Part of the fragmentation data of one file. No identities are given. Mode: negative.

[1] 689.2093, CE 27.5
>50%:
349.1407 / 59.0139
15-50%:
407.1140 / 257.0933 / 96.9602
<15%:
630.1926 / 629.1868 / 513.2701 / 408.1172 / 403.1517 / 379.1189 / 364.0952 / 350.1431 / 349.0756 / 334.1170 / 331.1305 / 321.0764 / 316.1081 / 290.1275 / 275.1034 / 272.1171 / 260.1172 / 259.1089 / 255.1147 / 245.0933 / 244.1213 / 243.1136 / 229.0980 / 219.0664 / 201.0554 / 175.0771 / 157.0658 / 113.0247 / 101.0247 / 73.0294 / 71.0140

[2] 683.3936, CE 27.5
>50%:
555.2835 / 277.2177 / 61.9883
15-50%:
209.7686 / 196.9966 / 152.9958 / 117.0468 / 72.0213 / 69.0696 / 59.0137

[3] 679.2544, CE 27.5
>50%:
431.1864 / 387.1967
15-50%:
539.2075 / 413.1762 / 309.1500 / 263.0707
<15%:
661.2448 / 643.2345 / 617.2562 / 540.2107 / 432.1906 / 414.1766 / 388.2010 / 369.1834 / 344.1060 / 329.0816 / 327.1597 / 315.0654 / 301.0515 / 289.0508 / 282.1631 / 276.0785 / 275.0717 / 264.0767 / 250.0639 / 247.0607 / 240.0787 / 239.0699 / 235.0767 / 213.0925 / 201.0560 / 175.0765 / 158.0374 / 157.0661 / 107.0502 / 70.0347

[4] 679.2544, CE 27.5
>50%:
431.1864 / 387.1967
15-50%:
539.2075 / 413.1762 / 309.1500 / 263.0707
<15%:
661.2448 / 643.2345 / 617.2562 / 540.2107 / 432.1906 / 414.1766 / 388.2010 / 369.1834 / 344.1060 / 329.0816 / 327.1597 / 315.0654 / 301.0515 / 289.0508 / 282.1631 / 276.0785 / 275.0717 / 264.0767 / 250.0639 / 247.0607 / 240.0787 / 239.0699 / 235.0767 / 213.0925 / 201.0560 / 175.0765 / 158.0374 / 157.0661 / 107.0502 / 70.0347

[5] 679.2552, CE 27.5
>50%:
459.1818 / 219.0664
15-50%:
415.1918 / 371.2021 / 201.0558 / 175.0766 / 107.0503
<15%:
679.2632 / 643.3658 / 460.1850 / 441.1713 / 425.1975 / 423.1805 / 416.1954 / 409.2001 / 407.1845 / 397.1812 / 391.1924 / 370.1939 / 301.1229 / 283.1128 / 259.0780 / 259.0576 / 248.0827 / 247.0767 / 231.0659 / 225.0924 / 220.0696 / 203.0713 / 202.0595 / 165.0711 / 159.0455 / 157.0660 / 79.0552 / 61.9885 / 59.0138

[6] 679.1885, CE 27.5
>50%:
679.1809 / 177.0406 / 163.0402 / 119.0504
15-50%:
661.1783 / 501.1405 / 499.2222 / 337.0929 / 175.0401 / 160.0168 / 145.0295 / 129.0195 / 87.0089 / 85.0296 / 75.0088 / 71.0138 / 59.0139
<15%:
547.2361 / 502.1434 / 335.1241 / 323.0783 / 267.1085 / 267.0706 / 205.1225 / 205.0489 / 193.0506 / 161.0599 / 161.0249 / 134.0376 / 132.0219 / 113.0245 / 101.0245 / 99.0088 / 89.0247 / 73.0296 / 57.0346

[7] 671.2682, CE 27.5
>50%:
671.2682
15-50%:
61.9883
<15%:
498.2922 / 349.4166 / 269.8279

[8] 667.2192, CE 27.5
>50%:
257.0821
15-50%:
409.1293
<15%:
667.2164 / 410.1338 / 277.2174 / 258.0853 / 241.0880 / 234.0170 / 229.0868 / 227.0715 / 206.0221 / 202.0272 / 201.0558 / 174.0324 / 171.1027 / 157.0663 / 146.0374

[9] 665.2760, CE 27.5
>50%:
665.2756 / 255.0665 / 239.1079
15-50%:
409.2019 / 67.0190
<15%:
647.2657 / 621.2840 / 411.2071 / 410.2052 / 393.2074 / 391.2296 / 365.2140 / 347.2003 / 265.1233 / 265.0946 / 256.0709 / 240.1111 / 237.0918 / 227.0722 / 225.0920 / 201.0549 / 195.1174 / 175.0767 / 159.0451 / 157.0661 / 148.0531 / 107.0503 / 61.9884

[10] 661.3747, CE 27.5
>50%:
661.3759 / 407.1868 / 391.1912 / 373.1813
15-50%:
579.2834 / 408.1900 / 389.1755 / 304.1108 / 303.1026 / 263.0714 / 251.0715 / 225.0927 / 223.0768 / 80.9653 / 59.0139
<15%:
425.1969 / 423.1817 / 409.2018 / 392.1947 / 390.1792 / 375.1975 / 374.1838 / 345.1864 / 319.1330 / 299.0441 / 264.0793 / 252.0769 / 237.0927 / 207.0814 / 183.0820 / 171.0065 / 152.9960 / 119.0504 / 116.9289 / 78.9591 / 61.9883

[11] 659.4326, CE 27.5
>50%:
59.0139
<15%:
407.1864 / 405.1698 / 389.1744 / 373.1799 / 251.0718 / 223.0761 / 61.9884

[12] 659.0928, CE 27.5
>50%:
96.9602
<15%:
536.2036 / 504.1779 / 393.0977 / 79.9574 / 59.0139

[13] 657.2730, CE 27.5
>50%:
657.2726 / 295.1704
15-50%:
339.1601 / 225.0923 / 61.9883
<15%:
435.1617 / 340.1637 / 335.1150 / 296.1735 / 281.0813 / 272.1053 / 269.0811 / 237.0922 / 226.0962 / 177.0927 / 155.0519 / 149.0607 / 145.0313 / 141.0171 / 129.0369 / 127.0208 / 113.0245 / 113.0053 / 85.0294 / 85.0103 / 71.0138 / 59.0138

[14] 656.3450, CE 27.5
>50%:
61.9884

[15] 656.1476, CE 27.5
>50%:
593.1513 / 285.0405 / 284.0330
15-50%:
255.0302 / 227.0352 / 61.9884
<15%:
594.1543 / 286.0441 / 257.0454 / 256.0353 / 229.0513 / 96.9601 / 89.0243 / 71.0139 / 59.0138

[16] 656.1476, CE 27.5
>50%:
593.1513 / 285.0405 / 284.0330
15-50%:
255.0302 / 227.0352 / 61.9884
<15%:
594.1543 / 286.0441 / 257.0454 / 256.0353 / 229.0513 / 96.9601 / 89.0243 / 71.0139 / 59.0138

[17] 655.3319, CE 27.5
>50%:
141.0171 / 59.0139
15-50%:
61.9884
<15%:
551.0772 / 535.2727 / 277.2179 / 275.0622 / 96.9600

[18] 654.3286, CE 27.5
>50%:
61.9884
15-50%:
78.9592
<15%:
339.1618

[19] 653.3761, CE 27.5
>50%:
521.3334
15-50%:
653.3775 / 359.2806
<15%:
522.3364 / 503.3211 / 360.2818 / 341.2697 / 313.2375 / 116.9266 / 113.0225 / 101.0227 / 96.9584 / 89.0228 / 85.0279 / 83.0124 / 73.0279 / 71.0169 / 71.0124 / 59.0159 / 59.0125

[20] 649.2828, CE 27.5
>50%:
393.2074
15-50%:
631.2700 / 375.1963 / 349.2174 / 255.0665
<15%:
632.2739 / 617.2368 / 417.2072 / 415.1908 / 401.2125 / 394.2106 / 376.2004 / 331.2065 / 305.1920 / 263.0708 / 261.1284 / 227.0716 / 226.0997 / 225.0922 / 219.0657 / 215.0713 / 211.0765 / 201.0562 / 175.0765 / 157.0660 / 135.0453 / 107.0504

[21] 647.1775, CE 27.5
>50%:
167.0351
15-50%:
123.0454 / 108.0218
<15%:
175.0762 / 168.0386 / 152.0115 / 80.0268

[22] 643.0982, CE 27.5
>50%:
96.9602
<15%:
79.9575

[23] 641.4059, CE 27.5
>50%:
309.2074 / 245.1160
15-50%:
291.1968
<15%:
641.4017 / 609.2303 / 565.2383 / 555.3157 / 331.1892 / 310.2105 / 246.1200 / 239.1655 / 223.1341 / 221.1552 / 211.1343 / 205.1236 / 195.1392 / 193.0855 / 177.1286 / 171.1032 / 165.1286 / 152.0720 / 122.0610 / 97.0296 / 83.0505 / 59.0139 / 57.0345

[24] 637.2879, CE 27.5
>50%:
555.2847
15-50%:
80.9653
<15%:
556.2875 / 299.0442 / 255.2326 / 225.0077 / 164.9863 / 152.9861 / 148.9913 / 134.9761 / 125.0247 / 122.9759 / 94.9810 / 87.0087 / 79.9574 / 78.9860 / 71.0140 / 61.9882

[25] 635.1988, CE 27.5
>50%:
209.0609
15-50%:
371.1138
<15%:
413.1240 / 353.1038 / 210.0640 / 167.0503 / 165.0711 / 96.9602 / 71.0139 / 59.0138

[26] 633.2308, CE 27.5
>50%:
633.2307
<15%:
576.1578 / 575.1507 / 574.1641 / 563.1549 / 527.1528 / 484.0973 / 473.1072 / 365.1565 / 335.2565 / 311.0733 / 283.0785 / 267.0654 / 239.0697 / 223.0763 / 221.0257 / 177.0188 / 169.0666 / 167.0863 / 122.8903 / 116.8801 / 53.9335 / 51.0335

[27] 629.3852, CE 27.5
>50%:
391.1917
15-50%:
375.1965
<15%:
629.3845 / 409.2013 / 393.2054 / 392.1948 / 376.1994 / 373.1813 / 347.2011 / 321.1861 / 305.1909 / 277.1596 / 265.0871 / 261.1277 / 251.1437 / 237.0925 / 225.0926 / 157.0660 / 119.0505 / 83.0503

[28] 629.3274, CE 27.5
>50%:
593.3491 / 339.1600 / 295.1703
15-50%:
594.3517 / 391.1911 / 375.1957 / 373.1813 / 237.0920 / 225.0917
<15%:
611.3747 / 585.3917 / 393.2045 / 392.1938 / 374.1844 / 363.1979 / 349.2157 / 340.1640 / 323.1290 / 305.1913 / 304.1085 / 303.1028 / 296.1738 / 293.1543 / 279.1393 / 263.0707 / 261.1266 / 251.0710 / 235.0766 / 226.0974 / 223.0768 / 161.0249 / 149.0608 / 135.0453 / 121.0297 / 119.0502 / 107.0505

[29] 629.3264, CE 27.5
>50%:
339.1603
15-50%:
593.3488 / 391.1913 / 295.1703 / 225.0923
<15%:
611.3786 / 594.3502 / 585.3926 / 567.3840 / 507.3486 / 461.1965 / 392.1977 / 363.1949 / 347.2003 / 340.1655 / 323.1289 / 311.2011 / 299.1654 / 296.1746 / 284.0684 / 281.0830 / 279.1389 / 269.0808 / 256.0752 / 237.0914 / 226.0990 / 211.0762 / 161.0248 / 159.0448 / 121.0295 / 70.1016 / 70.0974

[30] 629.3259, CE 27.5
>50%:
339.1602
15-50%:
295.1707 / 225.0924
<15%:
593.3480 / 391.1905 / 389.1757 / 375.1956 / 374.1847 / 373.1811 / 340.1634 / 296.1747 / 237.0927

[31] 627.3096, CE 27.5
>50%:
339.1606
15-50%:
391.1924 / 389.1761 / 373.1804 / 295.1703 / 225.0919
<15%:
609.3569 / 591.3351 / 487.2489 / 390.1833 / 354.7667 / 354.0577 / 345.1852 / 340.1643 / 304.1096 / 303.1043 / 296.1713 / 279.1378 / 277.1228 / 263.0711 / 237.0923 / 223.0767 / 121.0297 / 119.0503 / 73.0680

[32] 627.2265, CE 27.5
>50%:
459.1817 / 167.0351 / 108.0219
15-50%:
441.1715 / 415.1921 / 371.2017 / 247.0766 / 123.0455
<15%:
595.1832 / 552.1956 / 551.1957 / 495.1687 / 481.1537 / 460.1855 / 416.1953 / 397.1807 / 372.2055 / 370.1945 / 369.1858 / 328.1095 / 315.1608 / 301.1238 / 299.1086 / 283.1137 / 260.0836 / 259.0764 / 248.0836 / 245.0604 / 233.0609 / 211.0773 / 203.0873 / 168.0389 / 165.0719 / 152.0113 / 119.0509 / 80.0269

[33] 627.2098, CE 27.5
>50%:
627.2098
15-50%:
551.1943
<15%:
596.1848 / 595.1824 / 586.1718 / 572.1560 / 555.1865 / 554.1807 / 552.1975 / 540.1672 / 536.1700 / 535.1635 / 512.1351 / 509.1801 / 508.1773 / 507.1729 / 496.1703 / 495.1675 / 493.1541 / 482.1557 / 481.1504 / 452.1480 / 451.1411 / 438.1323 / 355.1552 / 339.1602 / 295.1697 / 249.0917 / 241.1232 / 226.0996 / 225.0916 / 167.0348 / 135.0450 / 73.0294 / 69.9722 / 61.9882

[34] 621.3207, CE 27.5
>50%:
535.2339 / 520.2111 / 461.1992 / 59.0140
15-50%:
536.2374 / 534.2256 / 521.2122 / 475.2147 / 462.2021 / 443.1848 / 277.2177
<15%:
574.2306 / 560.2408 / 517.2230 / 503.2109 / 501.1929 / 445.2005 / 444.1937 / 343.1917 / 271.0443 / 180.1572 / 61.0864 / 53.0655 / 53.0036 / 51.0290

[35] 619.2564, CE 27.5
>50%:
619.2562 / 533.2196 / 459.1827
15-50%:
518.1962
<15%:
587.2312 / 534.2230 / 532.2153 / 519.1981 / 517.1876 / 503.1720 / 474.2037 / 473.1981 / 460.1858 / 430.1801 / 416.1646 / 415.1560 / 401.1393

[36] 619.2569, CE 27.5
>50%:
619.2562 / 533.2194 / 459.1827
15-50%:
518.1961 / 473.1989
<15%:
587.2298 / 534.2224 / 532.2104 / 519.2017 / 503.1731 / 474.2055 / 460.1866 / 429.1710 / 416.1639 / 415.1553 / 61.9882

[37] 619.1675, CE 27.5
>50%:
209.0609 / 96.9602
15-50%:
371.1138
<15%:
619.1624 / 559.1460 / 413.1240 / 269.0460 / 210.0644 / 167.0503 / 165.0709 / 113.0245 / 101.0245 / 89.0247 / 85.0296 / 79.9575 / 71.0139 / 59.0139

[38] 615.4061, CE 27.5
>50%:
615.4053
15-50%:
393.2072 / 323.1290 / 279.1393
<15%:
472.0545 / 466.1874 / 462.7052 / 394.2103 / 392.1979 / 375.1958 / 349.2179 / 347.2015 / 331.2096 / 324.1310 / 305.1188 / 281.0824 / 280.1425 / 269.0811 / 256.0745 / 237.0928 / 235.1495 / 225.0925 / 224.0836 / 213.0911 / 212.0834 / 211.0758 / 189.0913 / 188.0839 / 173.0608 / 170.0727 / 135.0453 / 119.9033 / 107.0503 / 93.0344

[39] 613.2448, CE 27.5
>50%:
613.2444 / 409.2023
15-50%:
347.2018 / 239.1080 / 225.0923
<15%:
410.2061 / 391.2271 / 373.2188 / 365.2119 / 345.1867 / 341.1665 / 340.1642 / 295.1736 / 277.1233 / 269.0822 / 265.1238 / 263.1068 / 251.1079 / 240.1108 / 238.0994 / 237.0923 / 227.1082 / 226.0990 / 213.0926 / 195.1177 / 173.0607 / 148.0533 / 135.0450 / 107.0503 / 67.0190 / 61.9883

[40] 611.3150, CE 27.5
>50%:
593.3638 / 575.3377 / 339.1600
15-50%:
576.3424 / 567.3835 / 555.4024 / 505.3369 / 345.1872 / 321.1154 / 315.1604 / 295.1694 / 277.1234 / 225.0930 / 223.0761 / 203.0704 / 175.0393 / 119.0503
<15%:
365.1675 / 117.9828

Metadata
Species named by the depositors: Amorpha fruticosa
Acquired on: Q Exactive
Dataset: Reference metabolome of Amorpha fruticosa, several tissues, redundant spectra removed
